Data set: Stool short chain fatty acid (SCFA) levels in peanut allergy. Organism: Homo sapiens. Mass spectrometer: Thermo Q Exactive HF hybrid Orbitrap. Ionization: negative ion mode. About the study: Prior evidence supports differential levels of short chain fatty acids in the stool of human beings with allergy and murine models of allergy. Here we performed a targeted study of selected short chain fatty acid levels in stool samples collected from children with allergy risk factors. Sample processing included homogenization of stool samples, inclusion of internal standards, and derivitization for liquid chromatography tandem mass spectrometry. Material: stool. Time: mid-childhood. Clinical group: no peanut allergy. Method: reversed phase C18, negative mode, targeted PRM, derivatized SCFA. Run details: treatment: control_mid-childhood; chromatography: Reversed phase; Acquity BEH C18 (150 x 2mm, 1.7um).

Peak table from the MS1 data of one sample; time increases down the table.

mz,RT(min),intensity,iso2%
436.0220,8.07,2.3e4,-
361.0823,8.07,2.1e4,-
260.0778,8.08,2.3e4,-
324.9989,8.08,2.3e4,-
400.9098,8.08,1.8e4,-
182.9768,8.08,1.6e4,-
317.0037,8.09,2.2e4,-
152.0456,8.09,2.1e4,-
395.0201,8.09,1.9e4,-
227.5650,8.09,1.7e4,-
427.9886,8.09,1.6e4,-
375.8782,8.09,1.9e4,-
220.9130,8.10,1.8e4,-
296.1445,8.11,2.3e4,-
339.2139,8.11,1.7e4,-
420.0956,8.11,2.4e4,-
165.0549,8.11,1.7e4,-
246.8865,8.11,1.4e4,-
174.9144,8.11,1.1e4,-
201.9058,8.12,8.5e3,-
226.9177,8.12,7.5e3,-
197.9397,8.12,1.3e4,-
227.0923,8.12,1.1e4,-
279.9549,8.12,9.3e3,-
156.0657,8.12,9.2e3,-
325.8623,8.12,8.4e3,-
311.0962,8.13,1.3e4,-
157.8713,8.13,7.1e3,-
176.8835,8.13,6.4e3,-
267.9090,8.13,8.8e3,-
308.1255,8.13,8.6e3,-
205.8393,8.13,6.6e3,-
266.9101,8.13,6.1e3,-
185.0813,8.13,5.1e3,-
320.8910,8.14,1.1e4,-
282.9499,8.14,7.6e3,-
240.9108,8.14,7.1e3,-
154.9731,8.14,6.3e3,-
224.9216,8.14,5.7e3,-
265.9107,8.14,1.9e4,-
182.9880,8.14,1.0e4,-
265.8900,8.14,7.9e3,-
399.9202,8.14,7.9e3,-
339.9093,8.14,6.3e3,-
298.8875,8.14,5.4e3,-
163.8966,8.14,3.7e3,-
241.8826,8.15,1.2e4,-
209.9352,8.15,1.1e4,-
190.8879,8.15,7.4e3,-
488.8289,8.15,6.2e3,-
196.9214,8.15,6.1e3,-
322.8871,8.15,5.8e3,-
199.9208,8.15,1.1e4,-
424.8187,8.15,6.9e3,-
175.9680,8.15,5.7e3,-
286.9124,8.15,5.3e3,-
305.9180,8.15,5.0e3,-
215.0923,8.15,4.9e3,-
209.9188,8.15,4.8e3,-
168.0295,8.15,4.3e3,-
245.1605,8.15,1.5e4,-
361.8726,8.15,1.2e4,-
293.8850,8.15,1.1e4,-
286.9085,8.15,1.0e4,-
273.9186,8.15,8.3e3,-
210.9832,8.15,8.3e3,-
370.8867,8.15,7.9e3,-
401.9258,8.15,7.6e3,-
367.9068,8.15,5.8e3,-
154.9320,8.15,4.1e3,-
227.9810,8.16,1.3e4,-
368.8899,8.16,1.2e4,-
228.1254,8.16,1.1e4,-
252.0127,8.16,1.1e4,-
288.9005,8.16,1.1e4,-
360.1568,8.16,8.9e3,-
176.8166,8.16,8.1e3,-
157.0498,8.16,7.2e3,-
429.8600,8.16,6.8e3,-
329.8387,8.16,5.8e3,-
171.1020,8.16,5.6e3,-
300.0678,8.16,4.6e3,-
294.9149,8.16,4.5e3,-
243.9466,8.16,1.5e4,-
265.1092,8.16,1.3e4,-
305.0337,8.16,5.6e3,-
199.0973,8.17,6.3e3,-
196.9465,8.17,2.0e4,-
253.9552,8.17,1.8e4,-
154.9178,8.17,1.1e4,-
327.0012,8.18,2.3e4,-
209.9265,8.18,1.9e4,-
178.8147,8.18,1.7e4,-
154.9953,8.18,2.3e4,-
256.9553,8.18,2.0e4,-
427.9887,8.18,1.6e4,-
198.9223,8.18,1.5e4,-
327.9742,8.18,1.4e4,-
301.1234,8.19,2.3e4,-
325.0324,8.19,2.0e4,-
420.0124,8.19,1.7e4,-
372.9025,8.19,1.2e4,-
317.9513,8.19,2.1e4,-
304.9141,8.19,2.0e4,-
341.1545,8.19,1.5e4,-
232.7633,8.20,2.1e4,-
259.9337,8.20,1.9e4,-
403.8786,8.20,1.4e4,-
368.0347,8.21,2.0e4,-
171.0655,8.21,1.8e4,-
289.1001,8.21,1.5e4,-
320.0559,8.21,2.1e4,-
220.9659,8.21,1.9e4,-
221.2130,8.22,2.0e4,-
338.0941,8.22,2.0e4,-
209.1119,8.22,2.0e4,-
300.9321,8.22,1.4e4,-
182.9767,8.22,1.2e4,-
228.1881,8.23,1.5e4,-
330.0161,8.23,1.5e4,-
286.9084,8.23,1.3e4,-
321.9849,8.23,2.2e4,-
209.9265,8.23,1.6e4,-
329.0081,8.23,1.5e4,-
259.0625,8.23,1.2e4,-
154.9274,8.24,1.4e4,-
187.9413,8.24,8.5e3,-
340.0244,8.24,2.3e4,-
157.8715,8.24,9.3e3,-
401.9258,8.25,1.4e4,-
322.9744,8.25,1.4e4,-
234.7613,8.25,1.2e4,-
357.0842,8.25,5.8e3,-
300.9024,8.25,2.0e4,-
199.9209,8.25,1.9e4,-
283.9135,8.25,1.6e4,-
216.2300,8.25,1.3e4,-
216.9369,8.25,1.1e4,-
356.0789,8.25,9.4e3,-
226.9274,8.25,7.7e3,-
459.1471,8.26,1.8e4,-
219.1312,8.26,1.2e4,-
370.8868,8.26,7.9e3,-
265.0308,8.26,7.3e3,-
367.9069,8.26,7.0e3,-
237.9245,8.26,6.2e3,-
309.8703,8.26,5.9e3,-
252.0126,8.27,1.4e4,-
226.9178,8.27,9.3e3,-
334.9117,8.27,6.8e3,-
150.9460,8.27,6.6e3,-
174.9965,8.27,6.6e3,-
321.9803,8.27,6.2e3,-
248.9000,8.27,5.5e3,-
154.9953,8.27,1.3e4,-
292.9092,8.27,7.8e3,-
275.9064,8.27,7.0e3,-
176.9224,8.27,6.8e3,-
321.9428,8.27,6.6e3,-
243.1238,8.27,4.9e3,-
316.9063,8.27,4.6e3,-
322.1603,8.27,1.6e4,-
301.9185,8.27,1.6e4,-
180.8991,8.27,1.1e4,-
248.9188,8.27,9.9e3,-
250.9648,8.27,8.8e3,-
156.8941,8.27,7.2e3,-
228.9939,8.27,7.1e3,-
320.9039,8.27,7.0e3,-
200.9328,8.27,7.0e3,-
168.0295,8.27,6.0e3,-
160.8919,8.27,5.7e3,-
187.1334,8.27,5.2e3,-
307.8908,8.28,1.2e4,-
235.9910,8.28,8.5e3,-
166.9260,8.28,5.7e3,-
219.9500,8.28,5.2e3,-
322.8934,8.28,4.8e3,-
288.9534,8.28,4.8e3,-
320.8713,8.28,4.1e3,-
163.0393,8.28,4.1e3,-
161.8933,8.28,4.0e3,-
176.8166,8.28,1.0e4,-
225.0446,8.28,6.8e3,-
198.0789,8.28,5.2e3,-
181.0159,8.28,5.2e3,-
244.9478,8.28,5.2e3,-
248.8874,8.28,5.0e3,-
175.9680,8.28,4.9e3,-
185.0062,8.28,4.8e3,-
307.8751,8.28,4.3e3,-
445.1121,8.28,4.3e3,-
343.8939,8.28,4.1e3,-
291.8653,8.28,3.9e3,-
279.9549,8.29,9.3e3,-
333.8987,8.29,1.3e4,-
179.0343,8.29,3.9e3,-
343.8674,8.30,1.2e4,-
186.0014,8.30,4.2e3,-
462.8796,8.30,4.0e3,-
